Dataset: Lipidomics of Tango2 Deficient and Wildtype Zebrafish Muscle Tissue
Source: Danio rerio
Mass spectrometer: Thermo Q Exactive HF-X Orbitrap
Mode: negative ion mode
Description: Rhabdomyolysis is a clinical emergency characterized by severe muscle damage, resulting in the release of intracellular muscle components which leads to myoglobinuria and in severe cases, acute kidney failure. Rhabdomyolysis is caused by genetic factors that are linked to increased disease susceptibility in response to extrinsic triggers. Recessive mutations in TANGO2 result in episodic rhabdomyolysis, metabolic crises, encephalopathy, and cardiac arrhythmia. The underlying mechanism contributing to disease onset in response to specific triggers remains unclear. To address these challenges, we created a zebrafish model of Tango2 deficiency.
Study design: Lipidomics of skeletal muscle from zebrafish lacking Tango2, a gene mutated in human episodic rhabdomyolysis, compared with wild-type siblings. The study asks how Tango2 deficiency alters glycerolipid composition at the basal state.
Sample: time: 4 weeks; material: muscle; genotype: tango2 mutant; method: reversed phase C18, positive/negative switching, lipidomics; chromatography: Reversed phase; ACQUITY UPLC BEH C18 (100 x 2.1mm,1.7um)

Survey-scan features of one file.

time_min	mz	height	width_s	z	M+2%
2.14	521.022	3.3e5	63	-	-
2.17	452.279	1.8e6	15	1	-
2.17	602.304	9.9e5	18	-	-
2.17	910.145	5.1e5	43	-	-
2.17	525.381	4.6e5	36	-	-
2.19	1041.598	3.4e6	12	1	-
2.19	353.201	2.0e6	26	1	-
2.19	512.300	1.9e6	16	1	-
2.19	550.317	1.1e6	19	1	-
2.19	298.247	5.6e5	24	-	-
2.19	645.304	5.4e5	28	-	-
2.19	385.297	4.5e5	53	-	-
2.19	367.018	4.0e5	100	-	-
2.19	299.259	3.6e5	15	-	-
2.19	293.171	2.6e5	8	-	-
2.21	481.237	8.1e5	18	-	-
2.21	411.312	7.5e5	27	-	-
2.21	490.296	6.4e5	19	-	-
2.21	483.370	4.4e5	38	-	-
2.21	340.203	3.3e5	12	-	-
2.21	328.257	2.9e5	19	-	-
2.24	311.259	8.2e5	19	-	-
2.24	369.302	6.6e5	27	-	-
2.24	527.397	3.6e5	23	-	-
2.24	656.359	3.5e5	12	-	-
2.24	612.048	2.9e5	11	-	-
2.26	397.227	1.3e6	23	-	-
2.26	892.522	7.3e5	16	1	-
2.26	721.398	6.8e5	16	-	-
2.26	491.258	6.7e5	23	-	-
2.26	283.243	5.7e5	16	-	-
2.26	680.320	5.5e5	16	-	-
2.26	906.191	3.9e5	81	-	-
2.26	471.025	3.7e5	10	-	-
2.26	583.424	3.4e5	14	-	-
2.28	529.314	2.7e6	20	-	-
2.28	1179.666	2.0e6	14	1	29
2.28	441.253	9.1e5	12	-	-
2.28	1105.652	8.2e5	14	1	-
2.28	1155.668	6.4e5	10	1	-
2.28	664.295	4.8e5	19	-	-
2.28	629.323	4.6e5	15	-	-
2.28	482.241	3.4e5	12	-	-
2.28	381.232	2.5e5	14	-	-
2.30	590.339	9.2e5	19	-	-
2.30	895.136	3.3e5	12	-	-
2.30	603.307	3.0e5	9	-	-
2.30	367.217	2.8e5	7	-	-
2.33	507.274	2.0e6	22	1	34
2.33	253.218	1.8e6	20	-	-
2.33	386.238	9.6e5	18	-	-
2.33	485.280	4.9e5	24	-	-
2.33	451.344	4.5e5	54	-	-
2.33	501.016	3.3e5	58	-	-
2.33	813.074	3.3e5	19	-	-
2.33	332.996	2.2e5	11	-	-
2.35	489.279	2.2e6	23	1	-
2.35	1131.666	1.4e6	8	1	-
2.35	424.248	4.2e5	14	-	-
2.35	509.386	3.1e5	27	-	-
2.37	1067.615	1.2e6	16	1	-
2.37	1057.654	4.8e5	15	-	-
2.37	399.312	3.9e5	22	-	-
2.37	669.053	3.8e5	81	-	-
2.37	576.294	3.4e5	16	-	-
2.37	295.228	2.7e5	19	-	-
2.39	1043.613	3.3e6	12	1	20
2.39	351.222	2.8e6	22	1	12
2.39	621.307	1.5e6	15	1	-
2.39	367.286	1.4e6	23	1	-
2.39	218.906	9.1e5	11	-	-
2.39	1017.600	8.1e5	18	1	-
2.39	527.289	5.3e5	12	-	-
2.39	205.160	4.7e5	15	-	-
2.39	1049.570	4.3e5	7	-	-
2.39	993.601	4.2e5	11	-	-
2.39	1071.551	3.3e5	9	-	-
2.39	624.205	2.8e5	11	-	-
2.42	249.150	2.1e6	16	-	-
2.42	592.268	6.9e5	15	-	-
2.42	530.317	6.5e5	17	-	-
2.42	469.354	5.0e5	40	-	-
2.42	323.190	3.8e5	22	-	-
2.42	649.146	3.1e5	11	-	-
2.42	844.522	2.9e5	9	-	-
2.42	471.025	2.8e5	9	-	-
2.42	651.143	2.6e5	12	-	-
2.44	231.932	1.2e6	57	-	-
2.44	1107.669	6.2e5	12	1	-
2.44	505.258	5.1e5	16	-	-
2.44	560.043	3.4e5	41	-	-
2.44	434.026	2.8e5	41	-	-
2.46	425.328	9.2e5	40	-	-
2.46	861.605	2.9e5	48	-	-
2.46	461.004	2.6e5	9	-	-
2.48	526.316	2.9e6	20	1	-
2.48	466.295	2.7e6	19	1	-
2.48	450.264	2.3e6	20	1	-
2.48	218.900	1.3e6	11	-	-
2.48	241.217	5.9e5	15	-	-
